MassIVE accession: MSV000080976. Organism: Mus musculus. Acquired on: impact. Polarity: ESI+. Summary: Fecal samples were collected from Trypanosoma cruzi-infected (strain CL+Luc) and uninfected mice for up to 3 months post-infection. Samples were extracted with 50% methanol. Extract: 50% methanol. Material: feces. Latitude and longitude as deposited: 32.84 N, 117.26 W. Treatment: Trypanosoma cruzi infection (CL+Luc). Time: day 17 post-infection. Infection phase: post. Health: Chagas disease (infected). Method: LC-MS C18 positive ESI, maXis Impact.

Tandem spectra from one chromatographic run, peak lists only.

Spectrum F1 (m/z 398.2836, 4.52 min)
(131.0753;1.00)
(331.2117;0.91)
(103.0801;0.20)
(132.0790;0.06)
(361.2830;0.06)
(110.0765;0.06)
(117.0970;0.05)
(344.2632;0.05)
(81.0755;0.04)
(263.0824;0.04)
(107.0901;0.04)
(135.1232;0.04)
(161.1015;0.04)
(120.0825;0.04)
(396.2480;0.04)
(86.1017;0.04)
(309.0817;0.04)
(107.0542;0.03)
(348.2906;0.03)
(175.1366;0.03)
(326.0786;0.03)
(189.1198;0.03)
(243.1734;0.03)
(147.1197;0.03)
(133.0827;0.03)
(364.2905;0.03)
(189.0958;0.03)
(163.1166;0.03)
(281.0869;0.03)
(91.0620;0.03)
(209.1279;0.03)
(313.1111;0.03)
(85.0685;0.03)
(121.1069;0.03)
(181.0872;0.03)
(137.0658;0.02)

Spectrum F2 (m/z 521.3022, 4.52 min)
(521.2957;1.00)
(449.2749;0.52)
(450.2768;0.14)
(519.3014;0.03)
(293.2191;0.03)
(378.1557;0.03)
(255.1741;0.02)
(263.1480;0.02)
(159.1226;0.02)
(120.0850;0.02)
(301.1580;0.02)
(86.1025;0.02)
(451.2797;0.02)
(166.0906;0.02)
(149.1001;0.02)
(180.1057;0.02)
(187.1146;0.02)
(463.2847;0.02)
(147.1208;0.02)
(116.0764;0.02)
(329.0612;0.02)
(126.0259;0.02)
(121.1069;0.02)
(333.1880;0.02)
(163.1168;0.01)
(130.0883;0.01)
(283.1742;0.01)
(261.1232;0.01)
(165.0956;0.01)
(129.1063;0.01)
(374.1004;0.01)
(201.1285;0.01)
(213.1677;0.01)
(111.0854;0.01)
(351.1882;0.01)
(449.1591;0.01)

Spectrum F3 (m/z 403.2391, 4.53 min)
(331.2120;1.00)
(332.2154;0.17)

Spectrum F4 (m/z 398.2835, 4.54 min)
(131.0750;1.00)
(331.2130;0.83)
(103.0804;0.23)
(132.0795;0.06)
(117.0952;0.05)
(85.0690;0.03)
(59.0569;0.03)
(121.1048;0.03)
(379.3000;0.02)

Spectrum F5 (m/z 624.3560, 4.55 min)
(466.2360;1.00)
(373.1780;0.54)
(468.2505;0.46)
(467.2404;0.38)
(591.3194;0.35)
(622.0297;0.33)
(465.2261;0.20)
(593.3323;0.20)
(499.2693;0.18)
(464.2206;0.15)
(374.1811;0.14)
(592.3223;0.13)
(299.1422;0.12)
(344.1775;0.12)
(469.2535;0.12)
(589.3046;0.09)
(498.2615;0.07)
(594.3378;0.07)
(500.2713;0.06)
(343.1677;0.06)
(301.1581;0.06)
(590.3101;0.06)
(496.2445;0.04)
(421.2365;0.04)
(406.2164;0.03)
(359.1635;0.03)
(497.2536;0.03)
(348.2123;0.03)
(300.1440;0.02)
(477.9910;0.02)
(375.1892;0.02)
(345.1805;0.02)

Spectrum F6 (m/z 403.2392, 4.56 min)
(331.2121;1.00)
(332.2156;0.17)
(333.2179;0.02)

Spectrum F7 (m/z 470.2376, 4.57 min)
(345.1474;1.00)
(346.1512;0.23)
(261.1279;0.11)
(347.1538;0.03)
(468.3085;0.02)
(164.0740;0.02)

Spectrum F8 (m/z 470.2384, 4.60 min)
(345.1472;1.00)
(346.1509;0.25)
(261.1270;0.17)
(164.0768;0.04)
(262.1292;0.04)
(347.1543;0.03)
(317.1516;0.03)
(468.2998;0.03)
(120.0857;0.03)
(259.1126;0.03)
(233.1313;0.02)
(327.1401;0.02)

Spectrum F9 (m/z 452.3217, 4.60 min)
(110.0764;1.00)
(156.0809;0.77)
(406.3070;0.56)
(450.2979;0.31)
(407.3050;0.12)
(137.0634;0.12)
(327.1378;0.12)
(408.3238;0.11)
(121.1059;0.11)
(95.0651;0.10)
(211.1510;0.10)
(228.0519;0.10)
(449.2709;0.10)
(271.2100;0.10)
(112.0922;0.09)
(157.1062;0.09)
(404.2907;0.09)
(157.0833;0.09)
(253.1962;0.09)
(287.2070;0.08)
(171.1172;0.08)
(95.0902;0.08)
(397.3130;0.08)
(111.0793;0.07)
(377.2465;0.07)
(199.1518;0.07)
(145.1083;0.06)
(159.1225;0.06)
(213.1676;0.06)
(187.1528;0.06)
(215.1820;0.06)
(133.1081;0.06)
(131.0890;0.06)
(109.1049;0.06)
(413.3044;0.06)
(395.2975;0.06)

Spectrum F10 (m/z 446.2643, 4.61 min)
(375.2377;1.00)
(140.1107;0.18)
(124.0802;0.14)
(376.2397;0.14)
(253.1953;0.12)
(287.1643;0.09)
(446.2673;0.08)
(134.0312;0.06)
(130.0910;0.05)
(95.0909;0.04)
(223.1363;0.04)
(271.2080;0.04)
(86.1018;0.04)
(159.1197;0.04)
(197.1317;0.04)
(147.1199;0.03)
(293.2140;0.03)
(109.1055;0.03)
(157.1059;0.03)
(125.0851;0.03)
(279.2353;0.03)
(136.0668;0.03)
(161.1377;0.03)
(287.2103;0.03)
(254.1968;0.03)
(173.1362;0.02)
(444.2518;0.02)
(317.1958;0.02)
(110.0763;0.02)
(119.0897;0.02)
(145.1053;0.02)
(81.0758;0.02)
(121.1056;0.02)
(133.0352;0.02)
(444.3492;0.02)
(150.0619;0.02)

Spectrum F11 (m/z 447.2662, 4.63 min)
(375.2376;1.00)
(376.2412;0.23)
(124.0809;0.17)
(140.1107;0.11)
(253.1954;0.07)
(110.0757;0.04)
(159.1216;0.04)
(377.2377;0.04)
(223.1380;0.03)
(317.1978;0.02)
(134.0309;0.02)
(287.1619;0.02)

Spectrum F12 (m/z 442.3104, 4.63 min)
(375.2370;1.00)
(131.0748;0.74)
(124.0811;0.35)
(137.0644;0.33)
(140.1109;0.32)
(177.0588;0.29)
(228.0515;0.23)
(253.1933;0.20)
(145.0332;0.15)
(103.0822;0.14)
(145.1051;0.11)
(147.1184;0.10)
(237.1652;0.10)
(256.0631;0.10)
(143.0911;0.10)
(120.0878;0.09)
(256.1379;0.09)
(197.1384;0.09)
(260.0428;0.08)
(323.0979;0.08)
(161.1318;0.08)
(111.0592;0.08)
(242.0315;0.08)
(250.1497;0.07)
(440.2968;0.07)
(159.0838;0.07)
(251.1814;0.07)
(133.1065;0.07)
(84.0867;0.07)
(123.0855;0.07)
(283.1693;0.07)
(371.2607;0.07)
(423.2945;0.07)
(132.0801;0.06)
(309.0887;0.06)
(353.2495;0.06)
